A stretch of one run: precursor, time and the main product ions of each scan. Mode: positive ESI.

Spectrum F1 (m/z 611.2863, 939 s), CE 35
mz,intensity
592.301,4
579.235,9
578.333,28
450.265,23
449.226,100
448.261,40
437.201,12
436.277,8
399.231,22
398.251,99
397.262,42
369.252,10
368.184,6
366.211,12
365.208,5
236.173,6
196.180,5
195.097,13

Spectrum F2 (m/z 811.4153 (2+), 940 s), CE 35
mz,intensity
1222.622,6
1221.693,7
1165.578,14
1164.609,15
1066.576,7
1065.470,6
794.252,5
793.300,6
788.918,5
788.151,20
737.474,25
736.632,100
727.787,5
723.138,10
722.446,8
680.531,40
679.754,19
666.066,15

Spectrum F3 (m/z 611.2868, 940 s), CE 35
mz,intensity
593.250,5
579.388,6
578.285,30
450.202,19
449.242,100
448.239,43
437.195,13
436.262,6
399.290,20
398.215,94
397.202,45
369.310,10
368.306,7
366.208,12
365.222,7
236.232,6
196.212,7
195.136,13

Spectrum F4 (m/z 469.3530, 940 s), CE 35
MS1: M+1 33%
mz,intensity
466.739,6
460.119,41
452.263,11
451.289,20
450.316,7
422.432,16
417.801,24
397.151,11
340.239,100
319.792,11
310.059,11
308.043,6
231.268,9
225.110,7
217.114,9
179.080,19
175.142,10
162.210,14

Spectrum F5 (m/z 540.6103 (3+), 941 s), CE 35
mz,intensity
1221.298,11
736.593,100
728.406,59
678.917,42
562.351,18
522.241,17
497.164,31
494.044,14
492.731,9
487.117,30
483.834,15
480.719,9
478.258,9
451.014,11
394.420,49
379.083,21
294.156,12
281.350,16

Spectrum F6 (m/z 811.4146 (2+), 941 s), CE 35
mz,intensity
1222.563,5
1221.463,3
1166.648,4
1165.630,14
1164.521,12
1066.544,8
1065.480,5
793.772,8
788.858,5
788.243,11
737.492,18
736.728,100
728.601,4
727.746,4
722.856,9
680.515,42
679.794,12
666.164,10

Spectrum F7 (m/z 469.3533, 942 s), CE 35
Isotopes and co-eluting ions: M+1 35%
mz,intensity
460.240,12
455.379,13
451.484,42
450.522,18
438.796,16
431.028,15
418.095,25
417.328,48
413.783,13
401.401,12
376.934,13
340.214,100
308.271,12
307.237,36
279.057,22
195.216,24
179.136,47
162.107,31

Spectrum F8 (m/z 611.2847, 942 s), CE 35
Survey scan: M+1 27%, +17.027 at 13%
mz,intensity
593.351,5
579.311,7
578.237,32
450.312,19
449.196,93
448.210,41
437.185,11
436.302,7
399.299,16
398.293,100
397.295,45
369.277,10
368.356,7
366.250,13
365.210,6
236.190,6
196.204,7
195.129,15

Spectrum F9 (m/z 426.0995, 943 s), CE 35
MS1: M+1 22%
mz,intensity
351.141,6
297.059,100
162.031,8

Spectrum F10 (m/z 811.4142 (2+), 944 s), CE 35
mz,intensity
1222.551,5
1221.564,6
1165.579,10
1164.572,14
1066.524,5
1065.523,7
802.168,4
794.177,4
793.206,7
788.566,15
787.812,8
737.478,20
736.619,100
722.739,13
680.976,9
680.101,49
666.585,8
665.893,6

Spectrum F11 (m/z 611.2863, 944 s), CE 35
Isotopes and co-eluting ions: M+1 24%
mz,intensity
593.380,5
579.323,9
578.250,32
450.189,19
449.197,96
448.154,43
437.163,14
436.158,6
399.213,20
398.237,100
397.249,43
369.192,7
368.250,6
366.300,12
365.175,7
236.176,6
196.150,7
195.093,15

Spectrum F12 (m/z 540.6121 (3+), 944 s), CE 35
mz,intensity
1059.638,33
721.783,18
681.368,26
537.463,11
530.807,12
511.306,22
509.122,20
504.459,30
496.432,15
491.408,100
476.894,16
443.308,28
439.689,49
407.128,25
395.516,16
379.188,75
363.172,16
357.345,16

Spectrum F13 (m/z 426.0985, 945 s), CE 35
mz,intensity
351.150,6
297.042,100
279.946,4
162.076,7

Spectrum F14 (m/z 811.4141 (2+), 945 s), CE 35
mz,intensity
1222.583,9
1221.575,6
1166.553,5
1165.590,14
1164.524,11
1066.500,5
1065.558,6
801.781,5
794.102,7
793.377,5
788.614,14
787.788,4
737.468,29
736.708,100
723.026,11
680.968,12
680.208,39
666.177,11

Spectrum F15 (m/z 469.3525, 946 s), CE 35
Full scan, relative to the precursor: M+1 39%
mz,intensity
451.032,32
449.281,14
433.089,39
425.391,14
422.937,24
417.716,100
413.455,25
412.767,17
394.262,20
372.361,15
371.234,11
365.765,13
340.018,72
335.221,13
308.058,11
306.753,43
260.907,13
162.126,48

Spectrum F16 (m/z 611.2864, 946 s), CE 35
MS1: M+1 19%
mz,intensity
593.278,5
579.288,8
578.264,31
450.323,16
449.245,98
448.224,41
437.177,13
436.218,7
399.236,16
398.243,100
397.247,45
369.230,9
368.279,6
366.243,11
365.275,5
236.157,6
196.155,7
195.178,13

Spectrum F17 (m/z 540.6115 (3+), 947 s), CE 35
mz,intensity
994.577,26
936.341,18
861.688,27
736.490,100
523.180,22
522.220,35
520.861,13
502.771,37
496.676,71
491.397,91
434.990,19
425.220,35
410.853,41
379.960,78
379.344,81
358.352,14
253.083,16
235.023,78

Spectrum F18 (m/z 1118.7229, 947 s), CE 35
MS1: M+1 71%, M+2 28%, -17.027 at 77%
mz,intensity
1087.188,100

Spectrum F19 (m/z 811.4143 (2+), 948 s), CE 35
mz,intensity
1222.696,6
1165.603,15
1164.615,11
1066.587,5
1065.531,5
793.814,4
793.104,6
788.617,21
787.965,4
737.453,29
736.736,100
728.518,4
727.717,4
723.063,11
680.564,43
679.801,17
666.592,11
665.942,5

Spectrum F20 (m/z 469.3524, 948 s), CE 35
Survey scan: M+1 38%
mz,intensity
433.001,13
427.344,21
423.477,21
418.477,22
417.712,25
409.218,18
382.710,18
377.088,21
368.889,13
353.310,20
339.985,100
322.982,30
307.974,18
307.146,30
305.119,21
235.083,35
197.175,26
178.902,12

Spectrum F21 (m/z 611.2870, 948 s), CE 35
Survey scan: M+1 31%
mz,intensity
593.200,5
579.264,11
578.283,33
450.181,30
449.205,100
448.207,42
437.125,11
436.132,6
399.286,29
398.285,99
397.270,46
369.237,10
368.212,5
366.317,12
365.233,6
236.230,7
196.157,7
195.088,13

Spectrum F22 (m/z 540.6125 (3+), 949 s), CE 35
mz,intensity
808.479,15
736.307,71
672.155,45
526.645,45
523.214,53
521.866,46
519.880,33
505.353,19
479.330,23
466.281,24
460.903,14
456.973,46
425.816,34
379.249,100
302.278,20
253.148,89
235.389,26
226.306,16

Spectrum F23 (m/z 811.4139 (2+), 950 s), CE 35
mz,intensity
1222.622,9
1221.584,13
1165.533,16
1164.494,23
1065.503,12
994.485,6
801.851,6
793.958,7
793.312,7
788.501,19
787.865,14
737.024,100
736.335,82
723.147,8
722.435,14
680.959,15
680.075,71
666.125,19

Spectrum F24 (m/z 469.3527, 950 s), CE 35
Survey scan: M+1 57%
mz,intensity
462.547,15
460.540,17
456.443,100
452.284,50
451.146,30
444.235,52
438.720,12
423.128,57
357.315,23
340.284,27
338.123,11
324.160,11
308.090,32
307.150,17
306.143,9
303.229,27
299.035,10
249.185,11

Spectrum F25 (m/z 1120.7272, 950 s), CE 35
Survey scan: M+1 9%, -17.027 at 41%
mz,intensity
1093.383,91
1092.547,100
1010.148,25
994.799,68
989.965,52
964.684,32
889.685,33
878.084,34
836.360,72
820.839,52
805.526,40
796.376,28
781.840,38
766.480,38
765.468,31
721.891,38
677.829,58
609.259,27

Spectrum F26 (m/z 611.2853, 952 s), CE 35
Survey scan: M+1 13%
mz,intensity
579.281,7
578.269,33
450.185,16
449.238,97
448.265,39
437.190,12
436.213,7
399.284,14
398.294,100
397.295,41
369.205,9
368.237,6
366.215,11
365.240,6
237.170,4
236.192,6
196.167,7
195.158,13

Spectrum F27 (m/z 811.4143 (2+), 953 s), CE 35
mz,intensity
1222.665,4
1221.555,6
1165.560,12
1164.550,16
1066.547,5
1065.603,5
994.504,4
801.653,7
794.005,5
793.271,7
788.938,5
788.096,18
737.431,21
736.598,100
722.708,11
681.071,7
680.115,46
666.198,12

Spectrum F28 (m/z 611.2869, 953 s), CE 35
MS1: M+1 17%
mz,intensity
579.293,12
578.263,29
450.229,33
449.233,98
448.232,41
437.252,15
436.234,7
399.238,23
398.224,100
397.222,43
369.238,9
368.173,6
366.317,12
365.280,6
237.260,5
236.163,6
196.136,6
195.101,13

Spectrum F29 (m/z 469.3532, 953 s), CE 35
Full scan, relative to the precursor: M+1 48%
mz,intensity
460.527,19
452.706,56
452.008,44
450.993,61
430.093,49
422.673,29
417.885,100
411.393,22
410.438,14
397.426,18
393.888,12
351.147,17
340.061,21
330.971,20
307.994,37
260.016,15
247.211,13
177.092,16

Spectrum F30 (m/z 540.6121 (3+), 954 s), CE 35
mz,intensity
1037.322,12
736.178,52
524.433,21
522.109,18
520.167,24
517.189,40
509.516,34
497.709,18
477.808,24
476.041,13
469.263,17
467.227,34
446.497,12
379.181,21
340.851,31
252.990,85
235.333,100
200.949,11

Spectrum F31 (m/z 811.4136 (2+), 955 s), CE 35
mz,intensity
1222.657,5
1221.622,5
1166.699,3
1165.601,10
1164.534,14
1066.500,3
1065.509,6
995.496,3
801.726,7
793.690,9
788.094,17
737.500,15
736.635,100
723.126,7
722.367,7
680.502,29
679.797,25
666.130,12

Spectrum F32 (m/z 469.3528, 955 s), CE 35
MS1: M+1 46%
mz,intensity
460.204,71
454.704,91
451.077,99
439.082,26
437.466,62
427.932,51
423.123,100
419.719,97
418.061,77
412.344,40
409.026,36
398.405,41
388.097,21
381.331,28
376.971,30
371.026,24
231.240,24
158.171,26

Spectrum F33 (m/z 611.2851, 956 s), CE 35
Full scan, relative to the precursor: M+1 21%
mz,intensity
579.362,8
578.261,29
450.290,21
449.277,100
448.279,38
437.227,12
436.217,7
399.214,21
398.230,97
397.232,42
369.300,9
368.274,6
366.281,10
365.340,6
237.301,4
236.220,7
196.110,7
195.157,13

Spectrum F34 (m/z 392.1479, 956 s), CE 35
mz,intensity
374.171,5
245.194,100

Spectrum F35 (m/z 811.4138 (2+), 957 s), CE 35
mz,intensity
1222.576,8
1221.605,6
1166.509,5
1165.613,17
1164.575,16
1066.548,5
1065.518,7
995.486,5
793.602,9
788.674,17
787.850,8
737.023,100
736.331,52
727.614,7
722.745,13
680.986,12
680.127,57
666.132,13

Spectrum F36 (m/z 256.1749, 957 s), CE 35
mz,intensity
239.167,100
215.126,4
102.118,7

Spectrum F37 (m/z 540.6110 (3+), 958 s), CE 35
mz,intensity
1129.349,10
736.536,66
718.968,15
680.026,40
639.959,22
620.283,23
504.472,13
458.008,44
443.158,10
440.460,9
411.426,9
379.191,29
378.573,10
259.240,9
253.152,17
235.061,100
214.888,13
162.156,11

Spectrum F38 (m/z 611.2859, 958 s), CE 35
mz,intensity
579.346,12
578.245,31
450.191,28
449.228,100
448.263,43
437.275,12
436.195,7
399.366,25
398.237,99
397.230,46
369.238,10
368.227,6
367.242,5
366.288,12
365.254,5
236.110,6
196.115,7
195.140,13

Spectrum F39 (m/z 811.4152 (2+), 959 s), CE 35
mz,intensity
1221.591,9
1166.655,7
1165.535,20
1164.532,22
1066.480,8
1065.456,11
801.667,9
793.942,10
793.091,12
788.204,31
737.073,98
736.390,100
727.998,11
723.015,15
722.388,8
680.582,40
679.896,52
666.059,23

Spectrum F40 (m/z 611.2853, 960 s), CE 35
mz,intensity
593.310,5
579.384,8
578.270,33
450.184,18
449.241,100
448.257,41
437.214,14
436.220,6
399.336,17
398.230,97
397.243,42
369.254,9
368.278,5
366.240,11
365.228,6
236.206,6
196.049,6
195.089,13

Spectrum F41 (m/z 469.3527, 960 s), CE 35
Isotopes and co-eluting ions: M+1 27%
mz,intensity
456.095,51
453.261,25
451.944,52
451.059,62
444.336,19
439.943,47
430.087,100
422.804,20
413.148,29
411.240,39
378.910,36
377.152,22
331.671,19
308.114,73
253.207,23
217.272,22
187.188,19
179.081,39

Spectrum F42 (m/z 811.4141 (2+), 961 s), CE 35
mz,intensity
1222.573,6
1221.489,7
1165.565,12
1164.559,17
1066.498,4
1065.464,7
994.416,4
801.743,5
793.576,6
788.524,14
787.869,8
737.516,16
736.628,100
728.084,5
722.685,12
680.994,8
680.077,46
666.168,13

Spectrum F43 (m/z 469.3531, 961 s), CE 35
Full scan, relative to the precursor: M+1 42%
mz,intensity
460.800,31
460.141,100
451.895,21
451.102,58
429.409,31
428.092,12
425.409,24
423.089,23
396.253,10
387.366,9
373.671,21
371.155,16
348.812,43
346.245,10
260.069,6
231.101,12
206.115,11
196.135,9

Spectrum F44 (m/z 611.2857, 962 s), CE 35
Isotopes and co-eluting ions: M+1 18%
mz,intensity
579.358,10
578.287,31
450.225,23
449.234,94
448.224,40
437.207,10
436.278,8
399.351,21
398.224,100
397.221,42
369.262,9
368.343,7
366.294,10
365.297,7
237.193,5
236.167,6
196.213,7
195.154,13

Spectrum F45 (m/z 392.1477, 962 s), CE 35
mz,intensity
374.151,6
262.963,9
245.104,100

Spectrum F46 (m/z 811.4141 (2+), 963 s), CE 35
mz,intensity
1222.646,4
1221.619,7
1165.591,12
1164.552,13
1065.482,7
994.401,4
801.764,6
794.069,4
793.271,7
789.022,4
788.087,19
737.442,19
736.598,100
728.145,5
722.631,12
681.043,7
680.139,51
666.135,13

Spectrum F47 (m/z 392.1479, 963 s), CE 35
mz,intensity
374.105,6
317.046,4
263.095,12
245.112,100

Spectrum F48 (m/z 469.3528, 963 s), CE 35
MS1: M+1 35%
mz,intensity
451.153,100
430.785,21
424.087,13
416.304,84
409.815,22
406.913,20
406.137,31
377.168,13
349.054,54
339.163,19
334.865,19
312.332,22
310.177,24
308.196,77
305.803,13
298.934,13
196.883,21
187.241,21

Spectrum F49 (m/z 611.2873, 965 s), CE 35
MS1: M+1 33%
mz,intensity
593.252,5
579.268,7
578.234,31
450.218,17
449.211,93
448.207,42
437.115,13
436.163,6
399.211,15
398.213,100
397.207,45
369.236,10
368.262,5
366.186,11
365.227,6
236.159,5
196.116,6
195.101,13

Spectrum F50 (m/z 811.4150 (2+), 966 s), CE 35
mz,intensity
1222.595,6
1221.438,3
1165.583,13
1164.564,8
1066.515,6
1065.545,4
801.958,5
793.575,9
788.907,5
788.270,14
737.927,7
736.887,100
728.725,3
723.390,4
722.719,8
680.476,41
679.806,10
666.204,9

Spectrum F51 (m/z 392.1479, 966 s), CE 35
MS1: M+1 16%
mz,intensity
374.093,4
317.102,5
263.114,14
245.103,100

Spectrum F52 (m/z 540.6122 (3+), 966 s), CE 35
mz,intensity
1065.847,9
919.666,13
736.348,100
626.190,21
583.649,13
571.535,10
554.049,39
530.278,14
525.905,23
505.189,19
482.911,50
481.047,34
464.048,46
428.642,34
420.656,13
407.132,48
365.769,11
326.853,20

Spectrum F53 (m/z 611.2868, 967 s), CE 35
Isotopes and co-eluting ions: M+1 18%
mz,intensity
579.389,8
578.302,28
450.352,24
449.256,100
448.262,36
437.206,12
436.269,6
399.323,18
398.247,93
397.232,40
369.326,9
368.258,6
366.271,12
365.301,5
237.294,5
236.168,5
196.177,7
195.163,13

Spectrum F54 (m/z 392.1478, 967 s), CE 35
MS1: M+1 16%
mz,intensity
374.065,3
317.166,5
263.099,14
245.100,100

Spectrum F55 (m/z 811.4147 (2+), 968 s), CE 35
mz,intensity
1222.693,5
1221.655,5
1166.531,5
1165.569,17
1164.559,12
1066.541,5
1065.458,6
793.561,11
789.075,7
788.255,14
737.521,32
736.698,100
727.855,6
723.455,6
722.707,15
681.038,13
680.176,55
666.183,13

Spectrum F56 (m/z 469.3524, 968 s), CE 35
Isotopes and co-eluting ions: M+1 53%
mz,intensity
436.937,10
423.824,21
423.161,20
416.282,11
410.210,17
378.963,18
370.401,9
363.074,100
350.880,14
348.980,60
323.912,13
323.304,11
317.946,12
306.022,9
277.077,15
258.165,19
243.250,12
173.019,17

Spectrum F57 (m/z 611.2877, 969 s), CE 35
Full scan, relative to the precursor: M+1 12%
mz,intensity
593.327,5
579.365,10
578.203,31
450.249,21
449.243,100
448.228,38
437.242,15
436.204,6
399.229,20
398.273,95
397.283,46
369.250,10
368.276,6
366.275,10
365.370,8
236.244,6
196.206,6
195.115,15

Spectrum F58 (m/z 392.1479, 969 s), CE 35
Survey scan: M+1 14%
mz,intensity
374.087,5
317.140,6
263.070,15
245.105,100

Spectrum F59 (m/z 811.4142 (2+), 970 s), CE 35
mz,intensity
1222.576,7
1165.600,15
1164.577,14
1066.539,5
1065.473,7
801.733,5
793.804,7
789.088,8
788.162,16
737.612,22
736.742,100
727.932,5
723.459,5
722.718,12
681.045,13
680.212,48
666.584,6
665.779,6

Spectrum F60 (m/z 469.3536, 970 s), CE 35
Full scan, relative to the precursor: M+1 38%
mz,intensity
450.952,43
433.215,67
425.162,16
423.045,59
410.239,16
407.080,17
403.945,93
397.088,18
378.786,55
376.269,21
363.161,80
349.225,100
343.694,25
337.007,18
323.227,69
306.889,14
289.093,13
276.698,33

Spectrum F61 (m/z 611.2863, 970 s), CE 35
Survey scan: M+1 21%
mz,intensity
593.349,5
579.291,14
578.296,31
450.208,28
449.206,100
448.214,45
437.116,14
436.149,7
399.306,22
398.250,92
397.214,45
369.270,10
367.280,5
366.265,14
365.380,9
236.168,6
196.135,7
195.021,12

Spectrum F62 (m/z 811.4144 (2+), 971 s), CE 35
mz,intensity
1221.780,8
1165.582,17
1164.606,12
1066.488,9
1065.384,6
794.024,6
793.275,7
788.654,15
788.050,11
737.955,5
737.010,100
736.350,43
728.083,7
723.224,15
722.406,6
680.994,15
680.157,50
666.142,11

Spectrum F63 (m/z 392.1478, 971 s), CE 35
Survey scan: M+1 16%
mz,intensity
374.115,4
317.063,6
263.067,15
245.087,100

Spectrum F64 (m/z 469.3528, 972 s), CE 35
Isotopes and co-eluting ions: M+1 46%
mz,intensity
452.331,33
451.132,66
441.525,100
428.123,19
426.993,20
425.111,33
424.446,39
422.975,59
413.158,33
396.964,27
383.193,19
349.062,53
324.151,68
323.035,38
307.374,21
294.801,25
225.226,22
193.187,19

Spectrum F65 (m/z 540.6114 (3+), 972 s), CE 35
mz,intensity
1204.638,24
1018.662,100
736.439,63
522.336,27
520.548,75
505.376,62
497.593,26
496.300,32
478.052,29
474.022,19
450.339,21
443.172,42
436.355,76
411.063,21
396.021,29
379.258,36
315.017,39
159.080,18

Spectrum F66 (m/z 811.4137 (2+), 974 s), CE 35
mz,intensity
1222.539,4
1221.526,6
1165.536,12
1164.520,14
1066.448,5
1065.528,7
801.660,5
793.230,6
789.015,4
788.125,19
737.586,20
736.609,100
723.200,10
722.365,6
681.002,9
680.080,45
666.501,8
665.825,6

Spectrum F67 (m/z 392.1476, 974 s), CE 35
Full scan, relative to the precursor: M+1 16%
mz,intensity
374.165,6
317.170,5
263.092,15
245.131,100

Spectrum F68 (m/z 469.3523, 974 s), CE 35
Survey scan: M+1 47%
mz,intensity
459.808,34
451.366,100
440.462,36
430.776,40
424.000,67
423.089,22
407.257,51
387.308,20
373.045,25
365.862,18
363.088,91
355.209,57
351.223,17
349.342,40
324.005,17
307.094,95
306.155,23
210.233,35

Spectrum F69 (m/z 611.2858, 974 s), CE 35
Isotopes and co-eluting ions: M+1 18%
mz,intensity
579.285,13
578.325,29
450.268,26
449.230,100
448.246,38
437.171,13
436.187,7
399.253,27
398.272,87
397.374,46
369.148,11
368.194,7
367.139,4
366.221,10
365.250,6
236.159,6
196.163,5
195.077,15

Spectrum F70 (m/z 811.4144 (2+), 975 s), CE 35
mz,intensity
1222.695,6
1166.784,7
1165.590,18
1164.592,15
1066.599,5
1065.619,5
801.882,5
793.499,9
788.905,6
788.207,18
737.415,28
736.690,100
728.056,5
723.653,4
722.752,15
680.958,13
680.158,48
666.439,10

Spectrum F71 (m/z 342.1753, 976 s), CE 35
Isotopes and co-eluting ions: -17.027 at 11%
mz,intensity
324.706,100
323.846,30
274.131,29
163.147,79

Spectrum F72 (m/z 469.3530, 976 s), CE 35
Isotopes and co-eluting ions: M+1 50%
mz,intensity
460.767,19
460.148,90
451.190,100
447.311,38
436.492,62
429.041,27
428.220,100
422.839,58
413.681,25
403.858,51
376.913,19
371.444,19
367.184,24
363.397,54
350.352,20
233.962,27
214.088,19
197.107,33

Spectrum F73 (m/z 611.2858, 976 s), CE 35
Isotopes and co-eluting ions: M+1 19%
mz,intensity
593.197,5
579.324,11
578.307,31
450.244,26
449.232,100
448.208,43
437.185,14
436.238,8
399.322,22
398.268,97
397.244,51
369.270,9
368.222,5
366.247,14
365.323,6
236.190,6
196.100,7
195.083,17

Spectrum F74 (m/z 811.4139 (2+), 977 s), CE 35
mz,intensity
1222.632,5
1221.635,4
1165.630,11
1164.561,16
1065.469,6
994.376,5
801.785,6
794.062,4
793.257,8
788.552,13
787.796,10
737.457,23
736.615,100
728.127,5
722.665,12
680.954,6
680.113,47
666.147,10

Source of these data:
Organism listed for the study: Brassica oleracea var. capitata
Mass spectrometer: LTQ-FT (Thermo Fisher Scientific)
Run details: tissue: leaf; cultivar: Satsukiou; organism: Brassica oleracea var. capitata
Title: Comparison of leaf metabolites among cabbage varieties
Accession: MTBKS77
